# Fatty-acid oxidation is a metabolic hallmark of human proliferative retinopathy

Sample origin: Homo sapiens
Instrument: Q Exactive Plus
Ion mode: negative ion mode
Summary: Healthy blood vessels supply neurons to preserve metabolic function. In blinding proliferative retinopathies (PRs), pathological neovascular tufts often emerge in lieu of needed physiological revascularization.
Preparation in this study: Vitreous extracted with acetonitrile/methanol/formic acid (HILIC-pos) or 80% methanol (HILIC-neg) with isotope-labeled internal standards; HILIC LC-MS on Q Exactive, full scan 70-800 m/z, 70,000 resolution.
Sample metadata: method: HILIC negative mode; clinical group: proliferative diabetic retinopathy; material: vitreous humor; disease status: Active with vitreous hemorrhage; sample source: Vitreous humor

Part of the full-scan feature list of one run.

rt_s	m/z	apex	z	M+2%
300	167.395	1.3e5	-	-
301	127.001	1.5e6	-	-
301	119.035	1.3e5	-	-
301	141.002	1.3e5	-	-
301	108.996	1.5e6	-	-
301	208.069	6.4e5	1	-
301	175.051	3.6e5	-	-
301	476.291	1.5e5	-	-
301	83.036	1.5e5	-	-
301	286.046	1.4e5	-	-
301	168.963	8.0e5	-	-
301	132.012	1.4e5	-	-
302	285.047	1.5e6	-	-
302	196.994	6.2e5	-	-
302	175.019	3.5e5	-	-
302	175.037	2.7e5	-	-
302	492.286	1.4e5	-	-
302	581.371	1.2e5	-	-
302	301.096	2.7e5	-	-
302	194.979	1.6e5	-	-
302	195.058	1.3e5	-	-
302	539.323	1.4e5	-	-
302	108.996	1.4e6	-	-
302	212.086	3.6e5	-	-
302	202.054	1.4e5	-	-
303	212.061	1.5e5	-	-
303	141.012	5.5e5	-	-
303	299.081	2.5e5	-	-
303	131.035	2.0e5	-	-
303	103.004	1.5e5	-	-
304	108.996	1.5e6	-	-
304	175.036	2.9e5	-	-
304	194.039	2.5e5	-	-
304	212.089	1.5e5	-	-
304	127.001	1.4e6	-	-
304	119.017	8.8e5	-	-
304	254.961	4.5e5	-	-
304	165.041	1.5e5	-	-
304	247.041	5.7e5	-	-
304	249.038	2.1e5	-	-
304	95.980	2.6e5	-	-
304	174.041	2.6e5	-	-
305	115.004	1.7e6	-	-
305	414.255	1.2e5	-	-
305	514.302	3.6e5	-	-
305	98.972	1.5e6	-	-
305	76.970	1.1e6	-	-
305	287.043	4.3e5	-	-
305	272.089	1.3e5	-	-
305	255.016	3.9e5	-	-
305	90.986	2.2e5	-	-
306	135.030	5.5e5	-	-
306	113.024	1.9e5	-	-
306	246.940	3.5e5	-	-
306	191.020	2.5e5	-	-
306	163.025	1.4e5	-	-
306	141.027	1.3e5	-	-
307	142.999	4.5e5	-	-
307	100.497	1.6e5	-	-
307	120.425	1.3e5	-	-
307	119.017	6.2e5	-	-
307	105.019	4.4e5	-	-
307	246.981	2.1e5	-	-
307	130.944	1.3e5	-	-
308	198.990	1.5e5	-	-
308	76.970	1.1e6	-	-
308	127.001	1.2e6	-	-
308	337.078	1.2e5	-	-
309	129.019	2.8e5	-	-
309	71.014	1.6e5	-	-
309	129.056	9.5e5	1	-
309	174.013	3.5e5	-	-
309	274.060	1.8e5	-	-
309	189.969	1.5e5	-	-
309	115.004	4.9e5	-	-
309	179.056	1.8e5	-	-
309	488.287	1.3e5	-	-
310	119.035	1.6e5	-	-
310	254.020	1.4e5	-	-
311	188.970	1.5e6	-	-
311	108.996	1.4e6	-	-
311	76.970	1.2e6	-	-
311	175.953	5.9e5	1	-
311	115.004	4.2e5	-	-
311	204.971	1.9e5	-	-
311	234.975	1.3e5	-	-
311	158.993	1.4e5	-	-
311	100.969	2.0e5	-	-
311	212.061	1.3e5	-	-
311	176.984	5.7e5	-	-
311	190.965	3.5e5	-	-
311	177.949	3.0e5	-	-
312	76.970	1.1e6	-	-
312	178.945	4.2e5	-	-
312	129.056	9.3e5	-	-
312	105.019	5.6e5	-	-
312	78.966	5.4e5	-	-
312	99.971	3.1e5	-	-
313	156.997	9.8e5	-	-
313	167.013	2.7e5	-	-
313	110.992	4.2e5	-	-
314	97.976	3.9e5	-	-
314	167.014	3.7e5	-	-
314	115.820	1.7e5	-	-
314	178.051	1.5e5	-	-
314	175.426	1.3e5	-	-
314	108.996	1.3e6	-	-
314	212.065	3.6e5	-	-
314	146.046	1.5e5	-	-
315	76.970	1.3e6	-	-
315	115.004	2.8e5	-	-
315	182.032	2.0e5	-	-
315	78.966	4.9e5	-	-
315	335.050	8.7e5	1	-
315	249.024	6.7e5	-	-
315	189.003	6.1e5	-	-
315	271.006	3.2e5	-	-
316	168.019	9.2e5	1	-
316	124.015	4.2e5	-	-
316	154.026	1.6e5	-	-
316	141.012	3.3e5	-	-
316	357.032	1.8e5	-	-
316	169.025	3.9e5	-	-
316	261.529	1.3e5	-	-
317	122.022	1.9e5	-	-
318	236.093	2.4e5	-	-
318	90.986	2.1e5	-	-
318	214.079	1.6e5	-	-
318	71.014	1.3e5	-	-
319	108.996	1.4e6	-	-
319	175.050	2.0e5	-	-
319	129.056	7.2e5	-	-
319	167.015	2.6e5	-	-
319	115.004	2.0e5	-	-
319	249.977	1.3e5	-	-
320	283.264	1.9e5	-	-
320	175.035	1.7e5	-	-
320	141.011	3.8e5	-	-
320	71.014	1.3e5	-	-
320	108.996	1.3e6	-	-
320	105.019	6.1e5	-	-
321	113.022	8.5e5	-	-
321	108.996	1.2e6	-	-
321	137.024	2.1e5	-	-
321	175.036	1.7e5	-	-
322	99.006	1.7e6	-	-
322	172.964	1.4e5	-	-
322	141.011	3.2e5	-	-
322	189.008	2.1e5	-	-
322	127.001	9.4e5	1	-
323	108.996	1.3e6	-	-
323	127.001	8.6e5	-	-
324	98.972	8.7e5	-	-
325	115.004	1.6e5	-	-
325	71.014	1.4e5	-	-
325	99.006	1.7e6	-	-
325	127.001	8.4e5	-	-
325	98.972	6.9e5	-	-
325	141.012	3.4e5	-	-
325	212.066	3.3e5	-	-
326	108.996	1.3e6	-	-
326	129.056	5.8e5	-	-
326	175.025	1.6e6	-	-
327	108.996	1.3e6	-	-
327	76.970	1.3e6	-	-
327	127.001	8.4e5	1	-
328	71.014	1.6e5	-	-
329	245.114	1.3e5	-	-
329	115.004	1.4e5	-	-
329	129.056	5.3e5	-	-
330	141.012	2.9e5	-	-
330	127.001	8.1e5	-	-
330	463.307	1.5e5	-	-
331	96.976	1.5e6	-	-
331	108.996	1.3e6	-	-
331	141.011	3.0e5	-	-
332	119.017	5.3e5	-	-
333	175.051	1.7e5	-	-
333	71.014	1.3e5	-	-
333	99.006	1.5e6	-	-
333	175.035	1.6e5	-	-
334	127.001	7.4e5	1	-
335	155.002	1.4e6	-	-
335	108.996	1.3e6	-	-
335	135.030	4.2e5	-	-
335	214.079	1.5e5	-	-
335	175.052	1.5e5	-	-
336	87.009	1.7e6	-	-
337	141.012	2.3e5	-	-
337	76.970	1.3e6	-	-
337	108.996	1.2e6	-	-
337	119.017	4.3e5	-	-
337	365.223	2.3e5	-	-
338	99.006	1.3e6	-	-
338	127.001	7.6e5	-	-
338	105.019	7.2e5	-	-
338	274.104	2.6e5	1	-
338	212.065	3.5e5	-	-
338	172.950	1.3e5	-	-
340	175.051	1.6e5	-	-
